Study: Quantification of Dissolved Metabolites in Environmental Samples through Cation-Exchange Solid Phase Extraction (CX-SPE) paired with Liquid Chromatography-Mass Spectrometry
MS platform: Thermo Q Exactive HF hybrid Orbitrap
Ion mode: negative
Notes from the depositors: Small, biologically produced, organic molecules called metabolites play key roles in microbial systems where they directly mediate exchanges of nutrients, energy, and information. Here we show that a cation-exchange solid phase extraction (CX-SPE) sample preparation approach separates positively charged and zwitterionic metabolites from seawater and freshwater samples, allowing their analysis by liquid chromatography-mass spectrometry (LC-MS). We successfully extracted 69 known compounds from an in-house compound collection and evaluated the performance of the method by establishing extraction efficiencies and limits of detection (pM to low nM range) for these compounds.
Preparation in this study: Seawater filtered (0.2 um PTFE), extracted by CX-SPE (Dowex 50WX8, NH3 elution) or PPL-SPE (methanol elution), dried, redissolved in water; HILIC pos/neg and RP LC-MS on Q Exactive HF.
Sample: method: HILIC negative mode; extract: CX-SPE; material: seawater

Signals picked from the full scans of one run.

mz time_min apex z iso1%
239.105 14.44 5.1e4 - -
110.071 14.44 4.2e4 - -
115.014 14.44 4.2e4 - -
144.056 14.46 1.3e5 - -
160.051 14.46 1.3e5 - -
173.046 14.46 1.2e5 - -
191.019 14.46 1.1e5 - -
212.132 14.46 8.9e4 - -
191.057 14.46 8.6e4 - -
203.093 14.46 8.0e4 - -
255.100 14.46 6.7e4 - -
201.727 14.46 6.7e4 - -
283.629 14.46 6.1e4 - -
412.075 14.46 5.7e4 - -
124.001 14.46 5.6e4 - -
211.073 14.46 5.3e4 - -
81.952 14.46 5.2e4 - -
61.116 14.48 2.2e5 - -
468.926 14.48 2.2e5 - -
92.049 14.48 1.3e5 - -
453.930 14.48 8.6e4 - -
210.078 14.48 8.6e4 - -
224.964 14.48 7.6e4 - -
238.942 14.48 7.5e4 - -
157.011 14.48 6.3e4 - -
200.249 14.48 6.0e4 - -
345.947 14.48 5.6e4 - -
92.032 14.48 5.2e4 - -
298.955 14.48 4.9e4 - -
115.029 14.48 4.5e4 - -
121.059 14.48 4.2e4 - -
61.027 14.49 9.8e4 - -
227.092 14.49 9.3e4 - -
148.112 14.49 6.3e4 - -
61.998 14.51 1.1e5 - -
61.017 14.51 8.7e4 - -
61.010 14.51 6.9e4 - -
89.023 14.51 6.6e4 - -
101.488 14.51 6.5e4 - -
137.024 14.51 6.0e4 - -
188.094 14.51 4.1e4 - -
320.936 14.52 8.5e4 - -
84.027 14.52 6.0e4 - -
204.089 14.52 4.8e4 - -
239.140 14.54 5.0e4 - -
122.035 14.59 2.6e5 - -
228.932 14.59 2.6e5 - -
188.939 14.59 1.9e5 - -
294.904 14.59 1.1e5 - -
215.997 14.59 7.9e4 - -
155.946 14.59 6.0e4 - -
194.940 14.59 5.9e4 - -
204.913 14.59 5.0e4 - -
169.051 14.59 4.4e4 - -
182.009 14.59 4.4e4 - -
200.057 14.59 4.4e4 - -
179.057 14.59 4.3e4 - -
162.959 14.61 3.1e5 - -
334.897 14.61 6.5e4 - -
312.012 14.61 4.6e4 - -
272.019 14.61 4.3e4 - -
135.030 14.62 5.9e4 - -
204.497 14.66 2.5e5 2 21
256.927 14.66 6.1e4 - -
244.906 14.66 5.0e4 - -
330.871 14.67 5.4e4 - -
237.089 14.67 4.1e4 - -
287.954 14.71 1.2e5 - -
216.934 14.71 8.0e4 - -
340.931 14.71 4.5e4 - -
243.088 14.71 4.3e4 - -
190.965 14.72 2.6e5 - -
262.954 14.72 1.9e5 - -
252.901 14.72 6.5e4 - -
198.970 14.72 5.4e4 - -
200.965 14.74 2.6e5 - -
110.969 14.74 2.2e5 - -
150.962 14.74 9.6e4 - -
125.023 14.74 6.0e4 - -
264.899 14.76 1.0e5 - -
198.954 14.76 7.2e4 - -
348.917 14.76 5.6e4 - -
270.939 14.77 2.5e5 - -
209.976 14.77 1.1e5 - -
366.927 14.77 6.3e4 - -
289.950 14.77 5.6e4 - -
224.906 14.79 1.8e5 - -
108.488 14.79 6.2e4 - -
300.866 14.79 6.0e4 - -
269.943 14.80 5.6e4 - -
260.874 14.84 1.7e5 - -
478.791 14.84 7.2e4 - -
380.823 14.84 6.6e4 - -
61.027 14.84 6.4e4 - -
234.967 14.84 4.3e4 - -
208.987 14.85 1.1e5 - -
226.003 14.85 9.1e4 - -
258.921 14.85 8.4e4 - -
94.997 14.85 4.7e4 - -
139.969 14.87 1.8e5 - -
181.328 14.87 1.3e5 - -
160.952 14.87 8.6e4 - -
612.829 14.87 7.0e4 - -
95.983 14.89 1.6e5 - -
81.952 14.89 1.4e5 - -
339.905 14.89 7.0e4 - -
227.092 14.89 6.2e4 - -
325.185 14.89 5.4e4 - -
232.883 14.89 5.3e4 - -
218.905 14.90 1.3e5 - -
134.915 14.90 1.3e5 - -
76.003 14.90 9.0e4 - -
61.004 14.90 7.6e4 - -
66.009 14.92 2.3e5 - -
90.009 14.92 2.1e5 - -
96.941 14.92 2.0e5 - -
135.055 14.92 1.1e5 - -
230.013 14.92 9.2e4 - -
120.019 14.92 8.6e4 - -
135.067 14.92 7.9e4 - -
125.899 14.92 6.7e4 - -
108.039 14.92 6.6e4 - -
212.019 14.92 6.5e4 - -
146.054 14.92 6.3e4 - -
238.934 14.92 5.2e4 - -
94.004 14.92 5.2e4 - -
94.962 14.92 4.9e4 - -
195.926 14.93 2.7e5 - -
61.116 14.93 2.7e5 - -
96.712 14.93 1.3e5 - -
176.916 14.93 1.3e5 - -
254.894 14.93 8.6e4 - -
648.900 14.93 8.4e4 - -
120.937 14.95 1.8e5 - -
528.951 14.95 1.1e5 - -
314.877 14.95 1.1e5 - -
227.095 14.95 1.1e5 - -
684.972 14.95 1.0e5 - -
128.993 14.95 9.8e4 - -
61.027 14.95 9.6e4 - -
227.057 14.95 6.8e4 - -
840.993 14.95 6.6e4 - -
804.920 14.95 5.7e4 - -
308.048 14.96 2.2e5 - -
409.001 14.96 1.9e5 - -
97.207 14.96 1.2e5 - -
180.942 14.96 9.6e4 - -
61.036 14.96 8.8e4 - -
212.017 14.96 7.9e4 - -
95.951 14.98 1.5e5 - -
61.998 14.98 9.4e4 - -
210.992 15.00 1.8e5 - -
215.997 15.00 1.7e5 - -
61.017 15.00 1.3e5 - -
176.933 15.00 8.5e4 - -
175.936 15.00 7.0e4 - -
288.950 15.01 1.2e5 - -
492.879 15.01 1.2e5 - -
270.939 15.01 7.7e4 - -
245.971 15.01 7.5e4 - -
233.971 15.01 7.1e4 - -
218.944 15.01 6.9e4 - -
146.024 15.01 6.3e4 - -
254.912 15.01 5.9e4 - -
82.960 15.01 4.3e4 - -
270.926 15.03 3.1e5 - -
336.859 15.03 2.7e5 - -
114.994 15.03 1.8e5 - -
191.019 15.03 1.5e5 - -
456.809 15.03 1.4e5 - -
141.000 15.03 1.4e5 - -
358.841 15.03 1.3e5 - -
210.972 15.03 8.7e4 - -
478.791 15.03 7.0e4 - -
576.758 15.03 5.7e4 - -
598.739 15.03 5.1e4 - -
348.903 15.03 4.9e4 - -
287.954 15.03 4.6e4 - -
230.997 15.05 2.9e5 1 12
91.021 15.05 1.2e5 - -
139.006 15.05 9.9e4 - -
203.056 15.05 8.4e4 - -
132.029 15.05 4.8e4 - -
122.035 15.06 3.4e5 - -
238.891 15.06 2.3e5 - -
184.991 15.06 1.5e5 - -
500.772 15.06 4.9e4 - -
260.874 15.08 2.1e5 - -
190.965 15.08 2.0e5 - -
300.866 15.08 8.6e4 - -
238.109 15.08 6.1e4 - -
402.805 15.08 6.0e4 - -
180.077 15.08 4.2e4 - -
185.999 15.09 6.3e4 - -
111.008 15.09 4.6e4 - -
197.971 15.11 7.9e4 - -
366.838 15.11 6.8e4 - -
272.024 15.13 4.9e4 - -
307.986 15.14 4.5e4 - -
346.872 15.14 4.1e4 - -
